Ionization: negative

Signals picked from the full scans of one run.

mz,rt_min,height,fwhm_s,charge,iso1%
339.197,16.83,1.9e1,9,-,-
102.932,16.83,1.5e1,6,-,-
264.165,16.83,9.1e0,4,-,-
711.427,16.83,8.5e0,5,-,-
1197.919,16.83,7.1e0,4,-,-
325.185,16.84,3.6e1,9,-,-
693.512,16.84,1.8e1,3,-,-
197.807,16.84,1.5e1,5,-,-
711.495,16.84,1.3e1,7,-,-
637.142,16.84,1.3e1,5,-,-
101.932,16.85,4.1e1,5,-,-
669.500,16.85,2.8e1,6,-,-
714.501,16.85,2.0e1,3,-,-
406.268,16.85,3.8e1,15,-,-
182.989,16.85,1.3e1,7,-,-
789.191,16.85,1.1e1,5,-,-
452.328,16.86,3.0e1,6,-,-
698.504,16.86,2.5e1,4,-,-
699.485,16.86,1.9e1,9,-,-
627.426,16.86,1.1e1,7,-,-
406.261,16.87,4.1e1,6,-,-
485.270,16.87,3.4e1,4,-,-
713.486,16.87,3.1e1,8,-,-
495.313,16.87,2.7e1,6,-,-
178.839,16.87,1.4e1,5,-,-
653.478,16.87,1.2e1,7,-,-
467.330,16.88,3.0e1,10,-,-
407.266,16.88,2.6e1,9,-,-
221.819,16.88,6.1e0,4,-,-
144.922,16.89,4.4e1,17,-,-
692.528,16.89,1.2e1,9,-,-
114.933,16.89,1.1e1,4,-,-
135.893,16.90,2.8e1,16,-,-
236.815,16.90,2.2e1,10,-,-
132.896,16.90,1.3e1,3,-,-
683.486,16.91,3.3e1,6,-,-
681.511,16.91,2.1e1,4,-,-
353.203,16.91,9.6e0,5,-,-
929.652,16.92,6.1e0,6,-,-
925.216,16.93,3.9e1,5,-,-
218.826,16.94,4.1e1,7,-,-
653.493,16.94,1.4e1,14,-,-
806.606,16.94,1.3e1,3,-,-
145.929,16.94,8.1e0,4,-,-
263.167,16.95,3.5e1,4,-,-
407.260,16.95,2.1e1,8,-,-
264.161,16.95,1.0e1,5,-,-
234.814,16.96,4.8e1,5,-,-
222.837,16.96,1.1e1,4,-,-
527.370,16.96,6.6e0,5,-,-
533.456,16.96,5.7e0,5,-,-
325.180,16.97,2.9e1,5,-,-
150.891,16.97,1.1e1,13,-,-
527.437,16.97,8.1e0,3,-,-
486.273,16.98,1.5e1,6,-,-
573.176,16.98,1.0e1,4,-,-
697.487,16.99,2.9e1,2,-,-
597.441,17.00,1.4e1,3,-,-
120.897,17.00,1.3e1,8,-,-
125.925,17.01,1.3e1,10,-,-
452.328,17.01,3.0e1,3,-,-
735.463,17.01,1.5e1,3,-,-
176.837,17.01,1.3e1,5,-,-
821.574,17.01,6.1e0,4,-,-
572.416,17.02,4.7e1,4,1,59
160.843,17.02,2.6e1,6,-,-
568.432,17.02,1.7e1,5,-,-
807.584,17.02,1.4e1,5,-,-
710.536,17.02,1.0e1,3,-,-
683.497,17.03,4.4e1,14,-,-
132.867,17.03,3.3e1,3,-,-
695.529,17.03,2.7e1,6,1,70
162.836,17.03,1.9e1,7,-,-
114.931,17.03,1.5e1,15,-,-
265.144,17.03,1.3e1,6,-,-
927.191,17.03,1.1e1,6,-,-
123.903,17.03,9.6e0,6,-,-
145.923,17.03,7.1e0,7,-,-
242.175,17.04,4.4e1,4,-,-
925.226,17.04,3.7e1,7,-,-
197.806,17.04,2.9e1,6,-,-
195.806,17.04,2.2e1,4,-,-
120.892,17.04,1.4e1,5,-,-
902.677,17.04,1.3e1,4,-,-
542.429,17.04,1.2e1,5,-,-
118.925,17.04,1.1e1,5,-,-
468.344,17.05,3.1e1,3,-,-
805.608,17.05,2.1e1,5,-,-
692.533,17.05,1.6e1,5,-,-
182.993,17.05,1.6e1,6,-,-
150.888,17.07,1.7e1,3,-,-
667.484,17.07,2.1e1,6,-,-
294.179,17.07,1.0e1,4,-,-
201.855,17.08,4.0e1,11,-,-
184.860,17.08,2.1e1,9,-,-
521.353,17.08,1.0e1,5,-,-
860.602,17.08,6.1e0,3,-,-
184.865,17.09,2.3e1,9,-,-
137.891,17.09,1.8e1,9,-,-
197.855,17.09,1.4e1,6,-,-
340.188,17.10,5.1e0,3,-,-
118.931,17.11,1.5e1,5,-,-
264.160,17.11,1.3e1,8,-,-
423.311,17.11,9.1e0,4,-,-
925.215,17.12,2.9e1,10,1,81
585.364,17.12,1.8e1,4,-,-
694.532,17.12,6.1e0,4,-,-
499.364,17.12,1.0e1,6,-,-
692.521,17.13,2.0e1,4,-,-
195.813,17.14,1.5e1,5,-,-
125.930,17.14,1.2e1,7,-,-
981.572,17.14,8.3e0,3,-,-
925.227,17.17,2.4e1,4,-,-
653.495,17.17,2.1e1,8,-,-
645.512,17.17,1.8e1,3,-,-
682.515,17.17,1.5e1,4,-,-
125.926,17.17,1.3e1,8,-,-
236.813,17.18,2.4e1,4,-,-
407.263,17.18,2.3e1,7,-,-
293.179,17.18,1.7e1,6,-,-
759.645,17.18,7.8e0,3,-,-
485.290,17.18,3.4e1,4,-,-
697.496,17.18,3.2e1,8,-,-
132.902,17.18,2.7e1,12,-,-
150.885,17.18,1.9e1,4,-,-
182.985,17.18,1.7e1,11,-,-
406.266,17.19,4.0e1,5,-,-
235.812,17.19,1.5e1,6,-,-
160.912,17.19,1.1e1,4,-,-
509.315,17.19,8.1e0,3,-,-
438.346,17.20,1.6e1,3,-,-
162.835,17.20,1.0e1,6,-,-
611.432,17.20,9.1e0,3,-,-
487.297,17.20,7.0e0,4,-,-
917.639,17.21,1.2e1,5,-,-
160.838,17.21,9.1e0,3,-,-
139.942,17.22,9.5e0,5,-,-
325.182,17.23,3.7e1,14,-,-
222.835,17.23,1.7e1,4,-,-
265.148,17.23,1.4e1,5,-,-
423.303,17.23,9.1e0,4,-,-
625.499,17.23,6.9e0,6,-,-
691.525,17.23,4.1e1,11,-,-
237.810,17.23,1.5e1,9,-,-
763.561,17.23,1.5e1,4,-,-
839.495,17.23,9.1e0,4,-,-
665.479,17.24,6.1e0,5,-,-
263.160,17.25,3.0e1,6,-,-
339.198,17.25,2.8e1,9,-,-
137.890,17.25,1.8e1,3,-,-
162.840,17.25,1.4e1,7,-,-
807.594,17.25,8.6e0,3,-,-
302.816,17.25,5.1e0,5,-,-
118.922,17.26,1.5e1,5,-,-
654.498,17.26,8.1e0,5,-,-
631.460,17.26,7.1e0,5,-,-
774.547,17.27,6.1e0,3,-,-
527.437,17.28,2.8e1,9,-,-
407.262,17.28,2.4e1,10,-,-
150.888,17.28,2.2e1,3,-,-
719.532,17.28,1.7e1,3,-,-
368.984,17.28,8.1e0,5,-,-
152.885,17.28,7.1e0,5,-,-
201.854,17.28,4.1e1,6,-,-
168.993,17.28,9.1e0,6,-,-
421.213,17.28,8.0e0,4,-,-
927.230,17.29,1.2e1,3,-,-
717.468,17.29,6.6e0,5,-,-
236.817,17.30,3.5e1,4,-,-
220.822,17.30,2.2e1,5,-,-
718.929,17.30,8.3e0,5,-,-
125.928,17.31,1.6e1,6,-,-
195.809,17.31,1.1e1,10,-,-
723.566,17.32,1.6e1,4,-,-
1001.239,17.32,1.2e1,4,-,-
292.777,17.32,1.0e1,3,-,-
927.221,17.32,1.0e1,5,-,-
119.900,17.32,4.1e0,4,-,-
325.187,17.33,2.8e1,3,-,-
120.896,17.33,1.7e1,14,-,-
265.154,17.33,1.0e1,5,-,-
485.274,17.34,4.2e1,3,-,-
700.503,17.34,3.8e1,6,-,-
222.832,17.34,2.0e1,4,-,-
759.612,17.34,9.0e0,7,-,-
150.891,17.34,1.4e1,6,-,-
684.531,17.34,1.3e1,4,-,-
132.903,17.35,2.7e1,7,-,-
232.822,17.35,9.5e0,4,-,-
409.261,17.35,7.0e0,4,-,-
137.889,17.36,2.1e1,4,-,-
219.826,17.36,1.7e1,6,-,-
263.161,17.38,3.3e1,3,-,-
339.197,17.39,2.3e1,4,-,-
733.472,17.39,6.1e0,6,-,-
698.512,17.39,4.1e1,9,-,-
482.343,17.39,2.6e1,5,-,-
671.507,17.39,1.0e1,4,-,-
691.527,17.40,3.3e1,6,-,-
425.105,17.40,9.3e0,5,-,-
